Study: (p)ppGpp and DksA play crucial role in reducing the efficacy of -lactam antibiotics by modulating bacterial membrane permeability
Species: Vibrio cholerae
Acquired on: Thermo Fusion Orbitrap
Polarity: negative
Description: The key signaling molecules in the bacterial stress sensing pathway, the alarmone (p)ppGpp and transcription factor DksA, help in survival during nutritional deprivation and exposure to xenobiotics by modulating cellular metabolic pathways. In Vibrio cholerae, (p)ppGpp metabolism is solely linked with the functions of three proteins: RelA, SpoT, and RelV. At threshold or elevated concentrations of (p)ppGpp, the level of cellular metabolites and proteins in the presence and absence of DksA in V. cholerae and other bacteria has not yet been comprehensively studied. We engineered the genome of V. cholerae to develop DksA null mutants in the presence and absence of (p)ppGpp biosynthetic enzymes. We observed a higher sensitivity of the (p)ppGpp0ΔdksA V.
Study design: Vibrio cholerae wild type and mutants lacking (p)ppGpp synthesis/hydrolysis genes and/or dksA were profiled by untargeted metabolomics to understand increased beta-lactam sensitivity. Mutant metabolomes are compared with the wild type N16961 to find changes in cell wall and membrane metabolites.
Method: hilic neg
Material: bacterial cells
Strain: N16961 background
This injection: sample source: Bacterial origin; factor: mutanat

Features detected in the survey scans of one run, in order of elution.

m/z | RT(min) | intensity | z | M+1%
286.1773 | 2.68 | 5.5e4 | - | -
309.0258 | 2.68 | 5.3e4 | 1 | 12
390.9276 | 2.68 | 2.7e4 | - | -
347.0734 | 2.68 | 2.1e4 | - | -
292.9255 | 2.68 | 1.5e4 | - | -
328.0788 | 2.68 | 1.0e4 | - | -
322.1541 | 2.68 | 9.6e3 | - | -
278.9827 | 2.68 | 9.4e3 | - | -
124.0402 | 2.68 | 8.1e3 | - | -
305.0880 | 2.68 | 7.9e3 | - | -
243.0167 | 2.68 | 7.4e3 | - | -
301.0209 | 2.68 | 7.2e3 | - | -
123.9019 | 2.68 | 7.2e3 | - | -
302.9543 | 2.68 | 7.1e3 | - | -
265.1197 | 2.68 | 7.0e3 | - | -
564.9218 | 2.68 | 6.4e3 | - | -
277.8031 | 2.68 | 6.2e3 | - | -
167.8775 | 2.68 | 5.7e3 | - | -
410.9853 | 2.68 | 5.3e3 | - | -
376.9507 | 2.68 | 5.2e3 | - | -
136.8629 | 2.68 | 4.7e3 | - | -
405.0788 | 2.71 | 2.9e4 | - | -
392.9247 | 2.71 | 1.9e4 | - | -
400.9564 | 2.71 | 1.2e4 | - | -
311.0498 | 2.71 | 1.0e4 | - | -
425.0010 | 2.71 | 8.0e3 | - | -
414.9720 | 2.71 | 7.0e3 | - | -
525.0878 | 2.71 | 6.2e3 | - | -
91.0035 | 2.74 | 2.3e4 | - | -
448.0879 | 2.74 | 1.7e4 | - | -
151.0260 | 2.74 | 1.7e4 | - | -
202.9874 | 2.74 | 1.3e4 | - | -
377.0840 | 2.74 | 1.3e4 | - | -
111.0450 | 2.74 | 5.9e3 | - | -
294.9227 | 2.74 | 5.1e3 | - | -
358.0547 | 2.76 | 5.2e4 | - | -
372.0704 | 2.76 | 4.8e4 | - | -
495.8911 | 2.76 | 3.3e4 | - | -
497.8884 | 2.76 | 3.2e4 | - | -
332.0520 | 2.76 | 2.7e4 | - | -
384.0026 | 2.76 | 2.3e4 | - | -
571.8210 | 2.76 | 2.1e4 | - | -
434.9350 | 2.76 | 1.8e4 | - | -
499.8858 | 2.76 | 1.7e4 | - | -
405.9846 | 2.76 | 1.6e4 | - | -
436.9320 | 2.76 | 1.5e4 | - | -
573.8180 | 2.76 | 1.4e4 | - | -
569.8238 | 2.76 | 1.4e4 | - | -
481.9145 | 2.76 | 1.4e4 | - | -
645.7538 | 2.76 | 1.3e4 | - | -
541.1903 | 2.76 | 1.2e4 | - | -
425.9533 | 2.76 | 1.2e4 | - | -
385.9997 | 2.76 | 1.2e4 | - | -
375.0449 | 2.76 | 1.2e4 | - | -
456.0318 | 2.76 | 1.1e4 | - | -
407.9817 | 2.76 | 1.1e4 | - | -
378.1043 | 2.76 | 1.0e4 | - | -
479.9172 | 2.76 | 1.0e4 | - | -
356.0174 | 2.76 | 8.6e3 | - | -
356.0966 | 2.76 | 8.2e3 | - | -
647.7512 | 2.76 | 7.6e3 | - | -
130.9575 | 2.76 | 6.8e3 | - | -
408.1513 | 2.76 | 6.0e3 | - | -
557.8442 | 2.76 | 5.9e3 | - | -
133.0141 | 2.79 | 3.8e4 | - | -
202.0723 | 2.79 | 3.0e4 | - | -
130.0508 | 2.79 | 2.1e4 | - | -
238.0756 | 2.79 | 1.2e4 | - | -
436.1100 | 2.79 | 1.1e4 | - | -
309.0954 | 2.79 | 8.5e3 | - | -
143.9784 | 2.79 | 8.4e3 | - | -
408.0566 | 2.79 | 8.2e3 | - | -
420.2505 | 2.79 | 6.0e3 | - | -
85.9994 | 2.79 | 5.7e3 | - | -
118.9306 | 2.82 | 5.5e4 | - | -
224.0677 | 2.82 | 4.1e4 | - | -
316.1879 | 2.82 | 3.5e4 | - | -
281.0547 | 2.82 | 3.1e4 | - | -
135.9207 | 2.82 | 2.8e4 | - | -
287.0554 | 2.82 | 2.6e4 | - | -
493.2043 | 2.82 | 2.5e4 | - | -
329.0852 | 2.82 | 1.7e4 | - | -
164.0577 | 2.82 | 1.7e4 | - | -
120.9276 | 2.82 | 1.6e4 | - | -
325.0113 | 2.82 | 1.2e4 | - | -
284.0543 | 2.82 | 1.2e4 | - | -
326.2088 | 2.82 | 9.6e3 | - | -
165.0767 | 2.85 | 2.3e4 | - | -
245.0780 | 2.85 | 2.1e4 | - | -
193.0354 | 2.85 | 9.7e3 | - | -
283.0517 | 2.85 | 9.1e3 | - | -
349.0557 | 2.85 | 8.3e3 | - | -
289.0526 | 2.85 | 7.2e3 | - | -
261.1246 | 2.88 | 4.2e4 | - | -
199.0378 | 2.88 | 3.8e4 | - | -
99.0086 | 2.88 | 3.6e4 | - | -
144.0301 | 2.88 | 3.4e4 | - | -
357.2146 | 2.88 | 3.3e4 | - | -
232.0286 | 2.88 | 2.8e4 | - | -
249.0916 | 2.88 | 2.7e4 | - | -
387.2251 | 2.88 | 2.3e4 | - | -
400.1987 | 2.88 | 2.3e4 | - | -
332.1829 | 2.88 | 2.2e4 | - | -
250.9732 | 2.88 | 1.9e4 | - | -
229.1559 | 2.88 | 1.3e4 | - | -
161.0454 | 2.91 | 5.1e4 | - | -
262.0393 | 2.91 | 5.1e4 | - | -
147.0298 | 2.91 | 4.9e4 | - | -
165.0226 | 2.91 | 4.9e4 | - | -
318.1673 | 2.91 | 4.9e4 | - | -
103.0399 | 2.91 | 3.7e4 | - | -
329.1833 | 2.91 | 3.5e4 | - | -
272.1618 | 2.91 | 3.5e4 | - | -
327.0948 | 2.91 | 3.4e4 | - | -
298.1774 | 2.91 | 3.0e4 | - | -
102.0195 | 2.91 | 2.9e4 | - | -
259.0396 | 2.91 | 2.8e4 | - | -
155.0349 | 2.91 | 2.7e4 | - | -
232.1191 | 2.91 | 2.6e4 | - | -
444.2466 | 2.91 | 2.5e4 | - | -
313.0446 | 2.91 | 2.4e4 | - | -
221.0456 | 2.91 | 2.3e4 | - | -
163.0611 | 2.91 | 2.2e4 | - | -
142.0508 | 2.91 | 2.1e4 | - | -
129.0320 | 2.91 | 2.1e4 | - | -
221.0933 | 2.91 | 2.1e4 | - | -
314.1724 | 2.91 | 1.9e4 | - | -
126.0195 | 2.91 | 1.9e4 | - | -
176.0564 | 2.91 | 1.9e4 | - | -
292.1304 | 2.91 | 1.8e4 | - | -
144.0665 | 2.91 | 1.8e4 | - | -
414.2363 | 2.91 | 1.7e4 | - | -
99.0450 | 2.91 | 1.6e4 | - | -
156.0665 | 2.91 | 1.6e4 | - | -
143.0349 | 2.91 | 1.5e4 | - | -
247.0395 | 2.91 | 1.5e4 | - | -
308.0448 | 2.91 | 1.4e4 | - | -
199.0249 | 2.91 | 1.1e4 | - | -
158.0457 | 2.91 | 1.1e4 | - | -
100.0402 | 2.91 | 9.3e3 | - | -
252.9704 | 2.91 | 6.9e3 | - | -
190.0179 | 2.91 | 6.3e3 | - | -
192.0336 | 2.94 | 4.5e4 | - | -
359.1939 | 2.94 | 4.3e4 | - | -
203.1037 | 2.94 | 3.1e4 | - | -
328.1880 | 2.94 | 3.0e4 | - | -
392.1830 | 2.94 | 3.0e4 | - | -
278.1148 | 2.94 | 2.9e4 | - | -
304.1516 | 2.94 | 2.8e4 | - | -
301.1519 | 2.94 | 2.6e4 | - | -
315.1676 | 2.94 | 2.5e4 | - | -
129.0192 | 2.94 | 2.4e4 | - | -
127.0400 | 2.94 | 2.2e4 | - | -
171.0661 | 2.94 | 2.0e4 | - | -
357.0012 | 2.94 | 1.8e4 | - | -
199.9693 | 2.94 | 1.8e4 | - | -
72.9929 | 2.94 | 1.7e4 | - | -
85.0293 | 2.94 | 1.7e4 | - | -
294.1230 | 2.94 | 1.7e4 | - | -
228.0515 | 2.94 | 1.6e4 | - | -
207.0510 | 2.94 | 1.5e4 | - | -
173.0455 | 2.94 | 1.5e4 | - | -
192.0513 | 2.94 | 1.3e4 | - | -
443.2514 | 2.94 | 1.1e4 | - | -
249.0254 | 2.94 | 1.1e4 | - | -
165.0321 | 2.94 | 1.0e4 | - | -
332.0779 | 2.94 | 9.9e3 | - | -
291.0521 | 2.94 | 9.6e3 | - | -
179.0197 | 2.94 | 8.3e3 | - | -
179.0560 | 2.94 | 8.2e3 | - | -
112.0402 | 2.94 | 8.1e3 | - | -
174.0407 | 2.94 | 7.5e3 | - | -
195.0510 | 2.97 | 5.2e4 | - | -
103.0035 | 2.97 | 3.6e4 | - | -
358.1985 | 2.97 | 2.5e4 | - | -
173.0931 | 2.97 | 2.5e4 | - | -
213.9850 | 2.97 | 2.3e4 | - | -
178.9519 | 2.97 | 1.5e4 | - | -
212.0565 | 2.97 | 1.3e4 | - | -
224.0565 | 2.97 | 1.3e4 | - | -
391.2972 | 2.97 | 1.1e4 | - | -
292.0499 | 2.97 | 1.1e4 | - | -
312.1722 | 2.97 | 1.1e4 | - | -
160.9113 | 2.97 | 9.4e3 | - | -
429.2356 | 2.97 | 8.9e3 | - | -
243.0278 | 2.97 | 8.4e3 | - | -
500.2727 | 2.97 | 7.2e3 | - | -
348.9253 | 2.97 | 6.9e3 | - | -
71.0136 | 3.00 | 5.4e4 | - | -
242.0436 | 3.00 | 3.1e4 | - | -
215.0327 | 3.00 | 2.6e4 | - | -
507.2212 | 3.00 | 2.6e4 | - | -
372.2143 | 3.00 | 2.2e4 | - | -
324.1203 | 3.00 | 2.0e4 | - | -
467.2441 | 3.00 | 1.8e4 | - | -
230.0671 | 3.00 | 1.3e4 | - | -
121.0505 | 3.00 | 1.1e4 | - | -
127.0763 | 3.00 | 8.6e3 | - | -
227.0329 | 3.00 | 8.3e3 | - | -
158.9117 | 3.00 | 7.9e3 | - | -
277.9922 | 3.00 | 7.0e3 | - | -
297.1532 | 3.03 | 2.4e4 | - | -
362.9327 | 3.03 | 2.3e4 | - | -
137.9178 | 3.03 | 1.8e4 | - | -
276.1026 | 3.03 | 1.4e4 | - | -
111.0328 | 3.03 | 1.2e4 | - | -
390.6554 | 3.03 | 1.0e4 | - | -
262.7588 | 3.03 | 9.7e3 | - | -
326.1878 | 3.03 | 9.4e3 | - | -
108.0215 | 3.03 | 7.8e3 | - | -
169.8772 | 3.03 | 7.6e3 | - | -
110.0241 | 3.03 | 5.0e3 | - | -
135.9208 | 3.06 | 5.1e4 | - | -
258.7643 | 3.06 | 4.9e4 | - | -
332.6970 | 3.06 | 4.6e4 | - | -
191.0561 | 3.06 | 4.3e4 | - | -
256.7672 | 3.06 | 4.1e4 | - | -
112.8959 | 3.06 | 2.5e4 | - | -
244.0147 | 3.06 | 2.5e4 | - | -
98.9667 | 3.06 | 2.3e4 | - | -
408.6269 | 3.06 | 2.3e4 | - | -
251.0442 | 3.06 | 2.2e4 | - | -
290.9972 | 3.06 | 2.1e4 | - | -
146.9658 | 3.06 | 2.0e4 | - | -
406.6297 | 3.06 | 2.0e4 | - | -
288.8927 | 3.06 | 2.0e4 | - | -
273.0262 | 3.06 | 1.9e4 | - | -
364.9300 | 3.06 | 1.9e4 | - | -
191.1077 | 3.06 | 1.9e4 | - | -
316.0190 | 3.06 | 1.8e4 | - | -
375.1312 | 3.06 | 1.8e4 | - | -
162.9398 | 3.06 | 1.8e4 | - | -
336.6915 | 3.06 | 1.8e4 | - | -
314.7259 | 3.06 | 1.5e4 | - | -
242.7903 | 3.06 | 1.4e4 | - | -
165.0405 | 3.06 | 1.4e4 | - | -
121.9439 | 3.06 | 1.4e4 | - | -
359.7160 | 3.06 | 1.4e4 | - | -
556.4920 | 3.06 | 1.4e4 | - | -
484.5567 | 3.06 | 1.3e4 | - | -
109.0406 | 3.06 | 1.2e4 | - | -
175.0611 | 3.06 | 1.2e4 | - | -
410.6241 | 3.06 | 1.2e4 | - | -
466.5850 | 3.06 | 1.2e4 | - | -
540.5178 | 3.06 | 1.1e4 | - | -
171.0775 | 3.06 | 1.1e4 | - | -
173.0091 | 3.06 | 1.0e4 | - | -
157.0366 | 3.06 | 1.0e4 | - | -
141.0668 | 3.06 | 1.0e4 | - | -
96.0089 | 3.06 | 9.6e3 | - | -
435.1524 | 3.06 | 9.4e3 | - | -
558.4891 | 3.06 | 9.3e3 | - | -
168.8576 | 3.06 | 8.9e3 | - | -
464.5876 | 3.06 | 8.7e3 | - | -
283.7862 | 3.06 | 8.6e3 | - | -
329.1527 | 3.06 | 8.6e3 | - | -
404.6325 | 3.06 | 8.3e3 | - | -
361.7134 | 3.06 | 8.2e3 | - | -
212.0752 | 3.06 | 8.2e3 | - | -
542.5156 | 3.06 | 8.2e3 | - | -
248.1739 | 3.06 | 8.1e3 | - | -
387.2756 | 3.06 | 7.9e3 | - | -
223.0824 | 3.06 | 7.9e3 | - | -
141.0920 | 3.06 | 7.7e3 | - | -
290.8405 | 3.06 | 7.3e3 | - | -
406.9494 | 3.06 | 7.2e3 | - | -
114.9339 | 3.06 | 6.6e3 | - | -
538.5208 | 3.06 | 6.5e3 | - | -
244.7875 | 3.06 | 6.3e3 | - | -
96.9219 | 3.06 | 6.3e3 | - | -
254.9682 | 3.06 | 6.1e3 | - | -
200.1738 | 3.06 | 6.1e3 | - | -
616.4481 | 3.06 | 6.0e3 | - | -
435.2695 | 3.06 | 6.0e3 | - | -
95.0249 | 3.06 | 5.7e3 | - | -
102.0640 | 3.06 | 4.7e3 | - | -
92.9278 | 3.09 | 5.1e4 | - | -
182.8345 | 3.09 | 4.5e4 | - | -
184.8315 | 3.09 | 4.3e4 | - | -
214.9600 | 3.09 | 4.2e4 | - | -
334.6942 | 3.09 | 3.7e4 | - | -
94.9249 | 3.09 | 3.7e4 | - | -
119.9468 | 3.09 | 3.6e4 | - | -
411.1080 | 3.09 | 3.4e4 | - | -
340.0723 | 3.09 | 2.8e4 | - | -
345.1781 | 3.09 | 2.7e4 | - | -
246.0984 | 3.09 | 2.3e4 | - | -
316.7230 | 3.09 | 2.3e4 | - | -
480.5623 | 3.09 | 2.1e4 | - | -
177.0040 | 3.09 | 1.9e4 | - | -
318.7201 | 3.09 | 1.9e4 | - | -
181.0717 | 3.09 | 1.7e4 | - | -
216.9078 | 3.09 | 1.6e4 | - | -
482.5594 | 3.09 | 1.6e4 | - | -
296.1002 | 3.09 | 1.5e4 | - | -
186.8286 | 3.09 | 1.3e4 | - | -
112.8970 | 3.09 | 1.2e4 | - | -
91.0300 | 3.09 | 1.1e4 | - | -
413.1048 | 3.09 | 1.1e4 | - | -
126.0171 | 3.09 | 1.1e4 | - | -
362.8253 | 3.09 | 1.1e4 | - | -
196.9858 | 3.09 | 1.0e4 | - | -
177.0920 | 3.09 | 1.0e4 | - | -
554.4947 | 3.09 | 1.0e4 | - | -
255.0889 | 3.09 | 9.7e3 | - | -
208.0130 | 3.09 | 8.8e3 | - | -
234.1582 | 3.09 | 8.8e3 | - | -
357.7189 | 3.09 | 8.4e3 | - | -
244.9825 | 3.09 | 8.3e3 | - | -
392.6528 | 3.09 | 8.1e3 | - | -
183.9685 | 3.09 | 7.9e3 | - | -
160.9857 | 3.09 | 7.7e3 | - | -
478.5650 | 3.09 | 7.7e3 | - | -
209.8535 | 3.09 | 7.5e3 | - | -
114.9801 | 3.09 | 6.9e3 | - | -
284.1618 | 3.09 | 6.1e3 | - | -
486.5540 | 3.09 | 5.6e3 | - | -
645.4502 | 3.09 | 4.8e3 | - | -
155.0016 | 3.12 | 5.2e4 | - | -
205.1598 | 3.12 | 3.0e4 | - | -
306.0580 | 3.12 | 2.9e4 | - | -
141.9236 | 3.12 | 2.7e4 | - | -
172.0614 | 3.12 | 2.5e4 | - | -
242.9855 | 3.12 | 1.9e4 | - | -
216.0990 | 3.12 | 1.3e4 | - | -
240.7932 | 3.12 | 1.2e4 | - | -
526.8453 | 3.12 | 1.2e4 | - | -
166.8605 | 3.12 | 1.1e4 | - | -
674.7103 | 3.12 | 9.8e3 | - | -
293.0660 | 3.12 | 8.0e3 | - | -
382.8864 | 3.12 | 7.0e3 | - | -
331.1625 | 3.12 | 6.4e3 | - | -
114.0559 | 3.12 | 5.9e3 | - | -
93.0344 | 3.12 | 5.5e3 | - | -
450.9155 | 3.15 | 3.9e4 | - | -
490.8687 | 3.15 | 3.8e4 | - | -
452.9127 | 3.15 | 3.8e4 | - | -
237.0916 | 3.15 | 3.7e4 | - | -
173.0818 | 3.15 | 3.2e4 | - | -
488.8714 | 3.15 | 3.2e4 | - | -
454.9099 | 3.15 | 1.8e4 | - | -
564.8012 | 3.15 | 1.7e4 | - | -
135.0450 | 3.15 | 1.6e4 | - | -
474.8945 | 3.15 | 1.3e4 | - | -
562.8040 | 3.15 | 9.6e3 | - | -
524.8479 | 3.15 | 9.4e3 | - | -
483.0409 | 3.15 | 9.1e3 | - | -
436.9387 | 3.15 | 8.6e3 | - | -
600.7783 | 3.15 | 8.4e3 | - | -
344.1828 | 3.15 | 8.1e3 | - | -
548.8271 | 3.15 | 8.0e3 | - | -
434.9417 | 3.15 | 6.9e3 | - | -
550.8244 | 3.15 | 5.5e3 | - | -
185.0819 | 3.15 | 5.1e3 | - | -
368.0252 | 3.18 | 2.2e4 | - | -
335.0611 | 3.21 | 4.0e4 | - | -
267.0318 | 3.21 | 1.5e4 | - | -
348.9977 | 3.21 | 8.9e3 | - | -
532.9736 | 3.21 | 8.3e3 | - | -
780.9315 | 3.21 | 5.6e3 | - | -
385.0092 | 3.21 | 5.5e3 | - | -
722.9730 | 3.24 | 2.5e4 | 1 | 27
267.1288 | 3.24 | 2.5e4 | - | -
434.9964 | 3.24 | 2.1e4 | - | -
398.9649 | 3.24 | 2.0e4 | - | -
373.1003 | 3.24 | 1.4e4 | - | -
705.0016 | 3.24 | 1.2e4 | - | -
953.0776 | 3.24 | 9.7e3 | - | -
423.0093 | 3.24 | 9.5e3 | - | -
306.0446 | 3.24 | 9.4e3 | - | -
408.9937 | 3.24 | 9.3e3 | - | -
346.9998 | 3.24 | 8.7e3 | - | -
868.8592 | 3.24 | 8.1e3 | - | -
508.9289 | 3.24 | 7.9e3 | - | -
445.1215 | 3.24 | 7.8e3 | - | -
158.9390 | 3.24 | 7.8e3 | - | -
524.9423 | 3.24 | 7.6e3 | - | -
352.0900 | 3.24 | 5.9e3 | - | -
733.0019 | 3.24 | 5.6e3 | - | -
935.1265 | 3.24 | 4.9e3 | - | -
424.9676 | 3.27 | 3.4e4 | - | -
270.0809 | 3.27 | 1.7e4 | - | -
400.9620 | 3.27 | 1.3e4 | - | -
756.9520 | 3.27 | 1.2e4 | - | -
731.0045 | 3.27 | 1.2e4 | - | -
498.9003 | 3.27 | 1.0e4 | - | -
669.0428 | 3.27 | 8.8e3 | - | -
722.9912 | 3.27 | 8.4e3 | - | -
158.0821 | 3.27 | 6.5e3 | - | -
832.8822 | 3.27 | 6.1e3 | - | -
798.9028 | 3.27 | 5.8e3 | - | -
361.0091 | 3.27 | 5.8e3 | - | -
378.9800 | 3.30 | 4.3e4 | - | -
265.9161 | 3.30 | 2.2e4 | - | -
720.9938 | 3.30 | 2.2e4 | - | -
268.2389 | 3.30 | 2.0e4 | - | -
418.9334 | 3.30 | 1.4e4 | - | -
415.9423 | 3.30 | 8.6e3 | - | -
183.1026 | 3.30 | 5.7e3 | - | -
683.0197 | 3.33 | 5.5e4 | - | -
